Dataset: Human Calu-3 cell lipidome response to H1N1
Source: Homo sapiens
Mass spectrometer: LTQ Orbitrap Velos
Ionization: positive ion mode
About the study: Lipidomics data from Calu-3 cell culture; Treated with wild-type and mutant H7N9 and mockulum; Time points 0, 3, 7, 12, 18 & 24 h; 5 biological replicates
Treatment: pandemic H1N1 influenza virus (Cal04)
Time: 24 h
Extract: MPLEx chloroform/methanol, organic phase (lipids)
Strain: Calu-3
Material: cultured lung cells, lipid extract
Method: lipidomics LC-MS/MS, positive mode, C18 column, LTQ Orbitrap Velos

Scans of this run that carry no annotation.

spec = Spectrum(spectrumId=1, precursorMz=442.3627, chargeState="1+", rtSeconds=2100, x=[425.2428, 424.2558, 313.2359, 271.1480, 270.1792, 369.2641, 299.2014, 284.2591, 368.4215, 342.3963, 397.3466, 382.2837, 242.1361, 396.3941], rel_int=[100, 64, 41, 33, 31, 28, 21, 16, 15, 15, 13, 12, 11, 10])

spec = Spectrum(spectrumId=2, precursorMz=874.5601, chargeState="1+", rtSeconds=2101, x=[689.7014, 874.5500, 787.4060, 856.6763, 754.9069, 831.7134, 614.5901, 590.4857, 789.5668, 535.3886, 691.9032, 776.7919, 815.5382, 716.1566], rel_int=[100, 46, 39, 37, 9, 8, 7, 6, 6, 6, 6, 5, 5, 5])

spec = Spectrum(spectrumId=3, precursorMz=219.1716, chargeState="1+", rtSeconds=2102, x=[163.1551, 145.1560, 191.1105, 201.2023, 175.2260, 149.1514, 89.0094, 169.0504, 202.1923, 121.1584, 171.9695, 178.0703, 177.2055, 155.1431], rel_int=[100, 50, 48, 42, 27, 22, 18, 14, 14, 12, 12, 10, 10, 10])

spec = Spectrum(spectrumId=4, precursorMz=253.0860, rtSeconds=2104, x=[235.1514, 195.0255, 210.9708, 59.0859, 192.9478, 217.1260, 207.1752, 177.0967, 168.9121, 175.0556, 179.1721, 151.0926, 225.2369, 155.1820], rel_int=[100, 77, 56, 29, 29, 18, 12, 10, 7, 7, 6, 6, 5, 4])

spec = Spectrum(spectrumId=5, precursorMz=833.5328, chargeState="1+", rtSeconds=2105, x=[648.2527, 592.2216, 704.3204, 746.6382, 486.3028], rel_int=[100, 100, 27, 7, 3])

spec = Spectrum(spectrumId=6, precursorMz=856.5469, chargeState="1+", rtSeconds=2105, x=[184.0710, 769.4639], rel_int=[100, 24])

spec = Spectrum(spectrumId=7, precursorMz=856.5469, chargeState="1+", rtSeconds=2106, x=[769.5286, 184.0600, 771.5253, 838.5177, 839.6367, 638.3874, 797.5427, 770.5148, 796.7169, 800.6565, 574.2759, 798.5338, 754.3667, 787.9852], rel_int=[100, 39, 36, 24, 23, 20, 17, 13, 13, 12, 9, 9, 8, 8])

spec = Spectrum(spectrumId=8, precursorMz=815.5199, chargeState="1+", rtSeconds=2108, x=[184.0711, 311.2556, 407.2509, 120.9649, 505.2273, 185.0747, 385.2695, 431.2125, 461.0019, 207.9957, 188.8842], rel_int=[100, 18, 11, 10, 10, 8, 7, 6, 3, 3, 3])

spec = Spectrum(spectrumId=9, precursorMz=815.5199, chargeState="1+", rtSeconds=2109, x=[505.3057, 431.2258, 797.6382, 798.5605, 730.2971, 461.0534, 756.6786, 630.6102, 184.0245, 643.7413, 607.8342, 770.5863, 533.5137, 665.5309], rel_int=[100, 51, 30, 24, 18, 17, 17, 17, 13, 10, 9, 9, 9, 9])

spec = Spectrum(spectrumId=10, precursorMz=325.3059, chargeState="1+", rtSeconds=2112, x=[307.3020, 257.2659, 69.1020, 255.2004, 253.2721, 235.2915, 265.0378, 283.1487, 267.1780, 237.0662, 290.1516, 289.2924, 210.9688, 137.1025], rel_int=[100, 70, 47, 28, 22, 22, 16, 15, 14, 12, 11, 10, 10, 9])

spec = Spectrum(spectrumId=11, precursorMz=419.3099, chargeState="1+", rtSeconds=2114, x=[275.0712, 127.1502, 293.1302, 401.3091, 149.0234, 265.2720, 402.3667, 297.1096, 375.3381, 360.1933, 221.2103, 361.1556, 383.2540, 327.1733], rel_int=[100, 54, 51, 17, 16, 11, 10, 8, 4, 4, 4, 4, 3, 3])

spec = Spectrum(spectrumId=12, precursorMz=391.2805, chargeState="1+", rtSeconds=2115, x=[279.1040, 148.9631, 261.0148, 166.9690, 71.0925], rel_int=[100, 86, 22, 18, 7])

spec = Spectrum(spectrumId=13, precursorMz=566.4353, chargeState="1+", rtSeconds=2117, x=[369.3798, 549.3884, 548.4009, 481.0711, 372.0772, 506.4344, 394.3148, 508.1161, 505.3971, 531.2936, 371.0664, 436.4153, 521.4075, 523.0798], rel_int=[100, 32, 28, 12, 10, 8, 6, 6, 5, 5, 4, 4, 4, 4])

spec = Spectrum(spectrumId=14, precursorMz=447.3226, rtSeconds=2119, x=[289.1033, 431.1643, 141.1044, 429.2481, 307.1314, 430.4706, 438.7953, 241.1716, 432.5058, 387.1023, 228.1795, 85.1019, 361.8777, 389.2823], rel_int=[100, 87, 72, 61, 43, 38, 30, 27, 27, 23, 20, 16, 15, 15])

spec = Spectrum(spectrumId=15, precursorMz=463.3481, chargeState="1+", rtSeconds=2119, x=[327.1917, 224.9758, 109.0998, 128.9524, 232.1411, 164.9186, 179.0645, 124.9362, 406.2389, 139.0726, 188.9604, 146.8394, 367.4240, 436.3992], rel_int=[100, 79, 37, 30, 26, 25, 24, 23, 23, 22, 21, 21, 20, 20])

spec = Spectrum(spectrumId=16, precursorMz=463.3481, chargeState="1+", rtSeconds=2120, x=[445.3459, 446.2310, 327.2979, 454.7675, 403.2481, 319.2967, 404.1308, 329.1308, 419.3687, 361.2209, 427.3329, 436.2865, 422.3210, 341.3770], rel_int=[100, 74, 39, 27, 18, 17, 15, 13, 11, 10, 9, 9, 8, 7])

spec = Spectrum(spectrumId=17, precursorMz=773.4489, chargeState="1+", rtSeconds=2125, x=[184.0758, 755.6638, 714.5055, 697.4578, 616.9016, 587.4263, 712.4193, 675.5808, 221.0529, 736.0634, 678.9276, 713.3929, 715.8971, 617.6201], rel_int=[100, 73, 43, 30, 28, 27, 24, 24, 23, 22, 21, 20, 19, 18])

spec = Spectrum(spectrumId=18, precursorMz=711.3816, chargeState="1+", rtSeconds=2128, x=[653.4124, 693.6384, 613.4980, 571.4457, 694.5737, 651.5869, 667.0366, 669.2745, 649.3666, 311.1438, 621.4989, 417.0139, 591.5331, 537.9174], rel_int=[100, 63, 44, 43, 34, 29, 26, 20, 20, 19, 17, 17, 16, 16])

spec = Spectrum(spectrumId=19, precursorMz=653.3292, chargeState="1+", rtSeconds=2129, x=[653.3292, 597.2662, 541.2053, 311.1370, 367.1986, 337.1886, 283.1059, 184.0712, 281.1267, 447.1641, 297.1222, 255.0741], rel_int=[100, 64, 12, 11, 9, 7, 6, 6, 5, 4, 3, 2])

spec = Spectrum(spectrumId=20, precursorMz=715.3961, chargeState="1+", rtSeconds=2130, x=[603.2721, 715.3960, 659.3333, 547.2097], rel_int=[100, 82, 27, 17])

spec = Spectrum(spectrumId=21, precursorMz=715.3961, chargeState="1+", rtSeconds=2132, x=[659.3550, 603.2995, 660.4395], rel_int=[100, 12, 4])

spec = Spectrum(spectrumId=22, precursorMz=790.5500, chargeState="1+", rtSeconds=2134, x=[605.5493, 731.5970, 772.4670, 184.0636, 773.4899, 591.3997, 705.4382, 703.5978, 756.7344, 519.8885, 634.4440, 690.5111, 506.7206, 744.3345], rel_int=[100, 51, 41, 23, 22, 16, 8, 6, 5, 5, 4, 4, 3, 3])

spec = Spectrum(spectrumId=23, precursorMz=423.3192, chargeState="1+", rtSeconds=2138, x=[405.2698, 414.7695, 406.2520, 387.3678, 363.1121, 377.2481, 338.1597, 348.4080, 364.2430, 353.2515, 378.2519, 365.3009, 415.4149, 337.1922], rel_int=[100, 39, 35, 24, 23, 15, 14, 11, 11, 10, 10, 9, 9, 8])

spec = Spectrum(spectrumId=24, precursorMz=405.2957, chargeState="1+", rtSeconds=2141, x=[261.0570, 275.0538, 113.0418, 127.0510, 387.3044, 247.1167, 289.1314, 149.0245, 279.1517, 293.1920, 85.0748, 141.1520, 345.1864, 307.1366], rel_int=[100, 95, 51, 47, 44, 42, 37, 26, 26, 25, 18, 18, 11, 9])

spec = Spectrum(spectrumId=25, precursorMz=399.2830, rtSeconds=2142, x=[299.0972, 381.2890, 255.1438, 198.9915, 273.1767, 128.9997, 339.0246], rel_int=[100, 89, 29, 12, 6, 5, 4])

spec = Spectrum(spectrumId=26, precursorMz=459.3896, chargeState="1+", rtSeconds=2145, x=[403.2340, 441.2545, 442.3702, 399.3850, 401.1473, 251.1426, 417.4859, 307.1815, 454.2014, 341.2316, 396.3141, 385.2123, 387.3386, 448.4049], rel_int=[100, 53, 50, 19, 13, 11, 10, 7, 7, 7, 6, 5, 5, 5])

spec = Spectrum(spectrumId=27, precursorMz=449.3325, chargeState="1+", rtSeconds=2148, x=[431.3961, 393.1827, 364.1030, 309.2885, 405.3851, 440.8774, 432.1355, 197.2276, 383.3652, 433.0229, 109.1065, 414.2611, 315.1431, 347.7668], rel_int=[100, 31, 22, 20, 17, 16, 16, 13, 12, 11, 11, 11, 11, 10])

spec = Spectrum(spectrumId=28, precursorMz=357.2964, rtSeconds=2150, x=[245.0580, 114.9739, 132.9320, 339.1978, 226.9797, 340.1604, 113.0862, 285.1257, 297.1429], rel_int=[100, 38, 21, 18, 13, 10, 9, 6, 5])

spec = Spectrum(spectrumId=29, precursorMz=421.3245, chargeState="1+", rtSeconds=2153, x=[403.2717, 404.2924, 154.9694, 301.2489, 365.3654, 295.1307, 309.1851, 361.3548, 385.4584, 363.2841, 267.3109, 347.2481, 377.4123, 276.3350], rel_int=[100, 41, 35, 33, 22, 20, 20, 16, 13, 12, 11, 10, 7, 6])

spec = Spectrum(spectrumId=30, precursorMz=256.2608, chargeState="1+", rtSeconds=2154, x=[238.2242, 239.1615, 220.1767, 197.1232, 221.2198, 215.0194, 196.1996, 234.1135, 139.0375, 228.2447, 210.2685, 88.1163, 211.1718, 213.1077], rel_int=[100, 78, 26, 16, 10, 7, 7, 7, 6, 6, 6, 5, 5, 4])

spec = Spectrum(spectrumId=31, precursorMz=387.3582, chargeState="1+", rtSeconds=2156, x=[369.3294, 287.2836, 233.2188, 219.1840, 221.1859, 275.3077, 207.2273, 261.2931, 243.2664, 331.2416, 85.1111, 247.2392, 301.2683, 259.2523], rel_int=[100, 33, 17, 14, 11, 11, 9, 9, 8, 7, 7, 7, 6, 6])

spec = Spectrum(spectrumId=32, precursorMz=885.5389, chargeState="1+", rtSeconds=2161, x=[625.6227, 800.3865, 341.2256, 798.4445, 825.2061, 184.0756, 867.8948, 846.8116, 783.4823, 826.8363, 505.4771, 603.5259, 840.7435, 283.3176], rel_int=[100, 28, 25, 18, 9, 8, 8, 7, 7, 7, 6, 5, 5, 5])

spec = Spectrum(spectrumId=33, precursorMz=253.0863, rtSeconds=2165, x=[194.9763, 235.1327, 211.0173, 192.9843, 217.1907, 207.2111, 236.0584, 177.0432, 197.1928, 168.9583, 225.2068, 175.0183, 137.1316, 191.0654], rel_int=[100, 97, 62, 34, 21, 11, 10, 8, 8, 6, 6, 5, 5, 4])

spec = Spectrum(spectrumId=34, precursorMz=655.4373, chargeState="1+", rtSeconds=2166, x=[638.3409, 637.3553, 599.3493, 639.3271, 597.6320, 570.2664, 543.2692, 619.3588, 581.4551, 509.5149, 548.4099, 355.1979, 515.3347, 371.3218], rel_int=[100, 61, 37, 29, 22, 21, 18, 14, 13, 13, 10, 9, 9, 8])

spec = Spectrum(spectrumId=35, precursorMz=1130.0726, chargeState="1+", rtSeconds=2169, x=[1098.4738, 742.7812, 1044.7095, 759.2272, 491.2610, 1043.6362, 1112.0702, 822.2993, 635.1107, 574.9574, 1065.0670, 795.6498, 1040.7390, 1051.6666], rel_int=[100, 90, 83, 72, 70, 69, 66, 66, 60, 58, 55, 50, 47, 44])

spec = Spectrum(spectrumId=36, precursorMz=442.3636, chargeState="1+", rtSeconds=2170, x=[425.3206, 424.3670, 357.1064, 382.4479, 383.1957, 442.3694, 271.0935, 369.1528, 270.1425, 379.1608, 402.1553, 283.2005, 414.9903, 313.1581], rel_int=[100, 55, 30, 27, 24, 23, 18, 16, 12, 11, 10, 9, 9, 8])

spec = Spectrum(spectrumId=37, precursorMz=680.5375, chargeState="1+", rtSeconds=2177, x=[500.4913, 262.1862, 518.5340, 502.4753, 662.3383, 663.4174, 482.3814], rel_int=[100, 60, 38, 11, 7, 6, 4])

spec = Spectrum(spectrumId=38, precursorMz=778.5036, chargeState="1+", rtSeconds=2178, x=[760.4287, 184.0480, 719.5306, 718.5632, 720.6200, 735.2711, 496.3948, 370.2197, 513.5734, 620.0111, 637.5471, 680.6096, 663.0817, 655.4730], rel_int=[100, 83, 47, 46, 26, 22, 21, 21, 19, 18, 18, 16, 15, 14])

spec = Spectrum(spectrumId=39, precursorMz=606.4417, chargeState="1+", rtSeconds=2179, x=[184.0263, 588.4218, 589.2899, 521.2624, 366.3560], rel_int=[100, 31, 7, 5, 4])

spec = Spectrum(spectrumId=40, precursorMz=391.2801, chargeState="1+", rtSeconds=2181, x=[279.0828, 148.9659, 113.0711, 261.0295, 167.0090, 71.1052], rel_int=[100, 82, 28, 21, 17, 6])

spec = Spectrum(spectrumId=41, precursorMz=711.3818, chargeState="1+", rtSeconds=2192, x=[653.3324, 693.5073, 613.6641, 692.6849, 625.9932, 694.5078, 612.6259, 667.0176, 570.4760, 539.3696, 651.3074, 629.2119, 311.2623, 369.0002], rel_int=[100, 32, 21, 14, 14, 13, 13, 11, 11, 10, 9, 7, 7, 7])

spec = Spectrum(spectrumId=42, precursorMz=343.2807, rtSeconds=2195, x=[231.0644, 325.0994, 243.1284, 326.0621, 269.2727, 301.2490, 298.9219, 285.1260, 119.0867, 211.0966, 101.1182, 307.2364, 241.1947, 193.0945], rel_int=[100, 88, 42, 25, 21, 18, 18, 17, 16, 15, 15, 14, 12, 11])

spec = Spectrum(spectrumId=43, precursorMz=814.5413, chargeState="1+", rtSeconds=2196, x=[755.6687, 607.5592, 629.7465, 184.0579, 796.7515, 797.5413, 727.5400, 778.6594, 770.4198, 612.1121, 207.8596, 718.3073, 756.5822, 729.5404], rel_int=[100, 88, 85, 74, 66, 57, 53, 43, 39, 35, 29, 29, 28, 27])

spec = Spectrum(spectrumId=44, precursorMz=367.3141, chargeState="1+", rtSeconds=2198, x=[308.9409, 349.2580, 340.0552, 331.3485, 307.1807, 175.1410, 350.2099, 339.4142, 225.2308, 233.2278, 291.1450, 337.2747], rel_int=[100, 52, 49, 13, 12, 10, 7, 4, 4, 3, 3, 3])

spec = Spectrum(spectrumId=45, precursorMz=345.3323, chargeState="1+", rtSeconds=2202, x=[327.3072, 93.0416, 253.1893, 328.3692, 285.1556, 197.1908], rel_int=[100, 99, 8, 5, 4, 3])

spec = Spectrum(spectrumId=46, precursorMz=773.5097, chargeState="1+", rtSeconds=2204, x=[184.0033, 755.4718, 714.7802, 675.6920, 751.1625, 756.3544, 386.8333, 737.7224, 720.4744, 693.5221, 184.9827, 554.5404, 671.2117, 688.9574], rel_int=[100, 64, 50, 27, 27, 23, 18, 16, 16, 15, 14, 14, 14, 14])

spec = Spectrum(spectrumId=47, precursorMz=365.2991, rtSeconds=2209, x=[365.2996, 109.1000, 203.0507, 185.0397, 335.3145, 347.2257, 105.0687, 95.0846, 164.9164, 210.8279, 356.0228, 322.0320, 159.1172, 277.7748], rel_int=[100, 6, 5, 4, 3, 3, 3, 2, 2, 2, 2, 2, 2, 2])

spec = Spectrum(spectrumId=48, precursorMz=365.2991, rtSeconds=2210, x=[347.3031, 348.3232, 281.1514, 305.0061, 319.2889, 307.2363, 291.2674, 251.1188, 288.0759, 295.2753, 249.1518, 193.1526, 283.9522, 235.1251], rel_int=[100, 32, 16, 14, 11, 11, 9, 9, 8, 7, 6, 6, 5, 5])

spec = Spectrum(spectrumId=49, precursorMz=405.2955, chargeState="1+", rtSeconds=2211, x=[387.2465, 345.2159, 148.9419, 275.1233, 261.0635, 247.1687, 289.1999, 388.3314, 293.1237, 127.1489, 346.9541, 279.1423, 373.3561, 372.6501], rel_int=[100, 37, 26, 22, 22, 21, 13, 8, 7, 7, 6, 6, 6, 5])

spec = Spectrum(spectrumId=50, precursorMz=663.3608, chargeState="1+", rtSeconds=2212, x=[184.0712, 605.3077, 185.0746, 495.2616, 551.3227, 527.2951, 399.1450], rel_int=[100, 51, 12, 11, 8, 5, 4])

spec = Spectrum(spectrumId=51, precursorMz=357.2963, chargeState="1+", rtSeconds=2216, x=[245.1801, 115.1219, 133.0228, 227.1021, 339.2491, 311.2527, 340.2411, 265.1532, 271.7725, 297.2785, 313.0653, 283.2231, 341.0403, 296.2489], rel_int=[100, 43, 35, 26, 16, 6, 5, 4, 4, 4, 4, 4, 3, 3])

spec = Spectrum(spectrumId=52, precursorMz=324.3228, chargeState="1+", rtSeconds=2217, x=[307.2285, 306.3199, 264.2157, 268.1783, 296.2735, 234.2820, 265.1932, 211.1133, 132.0812, 289.3540, 246.1710, 153.1607, 149.1139, 86.1142], rel_int=[100, 77, 58, 37, 29, 25, 25, 25, 23, 22, 20, 19, 18, 16])

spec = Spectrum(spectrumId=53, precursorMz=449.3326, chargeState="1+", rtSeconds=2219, x=[431.2724, 389.2741, 393.0730, 432.1813, 363.9012, 255.1743, 387.2589, 309.0941, 413.3046, 388.3806, 405.3131, 371.2080, 269.1686, 408.0649], rel_int=[100, 39, 20, 11, 10, 9, 9, 8, 7, 7, 7, 6, 6, 6])

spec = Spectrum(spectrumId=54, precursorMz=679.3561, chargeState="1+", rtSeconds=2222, x=[661.4966, 662.5074, 621.3026, 184.1275, 619.4581, 606.5032, 594.3076, 635.0623, 660.5209, 453.0421, 627.6450, 491.5231, 616.5477, 615.7775], rel_int=[100, 96, 69, 31, 24, 17, 15, 13, 12, 11, 11, 10, 10, 8])

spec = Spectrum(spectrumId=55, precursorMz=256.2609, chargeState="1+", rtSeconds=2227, x=[238.2894, 239.1776, 196.1674, 220.2119, 214.0575, 221.1089, 182.1207, 171.1978, 213.2326, 181.1497, 198.1910, 200.1046, 125.0614, 229.2293], rel_int=[100, 87, 28, 17, 16, 12, 11, 9, 8, 8, 7, 7, 7, 6])

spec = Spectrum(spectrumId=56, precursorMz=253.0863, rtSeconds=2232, x=[195.0699, 235.2167, 211.0131, 193.0197, 217.2216, 207.2112, 236.1925, 179.1104, 169.0096, 177.0733, 175.0758, 155.0680, 137.1297, 197.1425], rel_int=[100, 91, 72, 41, 14, 9, 8, 8, 7, 6, 5, 5, 4, 4])

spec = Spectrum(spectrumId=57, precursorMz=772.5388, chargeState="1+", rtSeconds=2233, x=[184.0064, 754.6055, 713.5607, 631.5959, 729.6478, 714.4565, 184.8586, 674.7725, 715.3069, 544.5808, 436.3932, 728.3127, 474.2813, 472.2681], rel_int=[100, 89, 31, 11, 11, 8, 7, 6, 6, 4, 4, 4, 4, 4])

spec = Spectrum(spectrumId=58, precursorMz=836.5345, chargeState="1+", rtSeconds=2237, x=[651.6101, 749.4337, 818.4604, 777.5306, 819.5499, 779.1974, 792.0780, 653.6299, 618.5666, 732.7865, 806.4862, 800.2301, 604.2244, 747.6128], rel_int=[100, 91, 67, 52, 27, 20, 16, 13, 11, 11, 10, 10, 8, 8])

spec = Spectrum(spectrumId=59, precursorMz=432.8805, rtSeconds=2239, x=[320.8654, 322.8609, 210.9833, 318.8651, 415.2031, 208.9234], rel_int=[100, 85, 13, 13, 12, 7])

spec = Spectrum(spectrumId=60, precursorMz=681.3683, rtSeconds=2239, x=[621.3022, 262.2495, 184.0712, 263.2522, 377.0898], rel_int=[100, 26, 19, 5, 4])
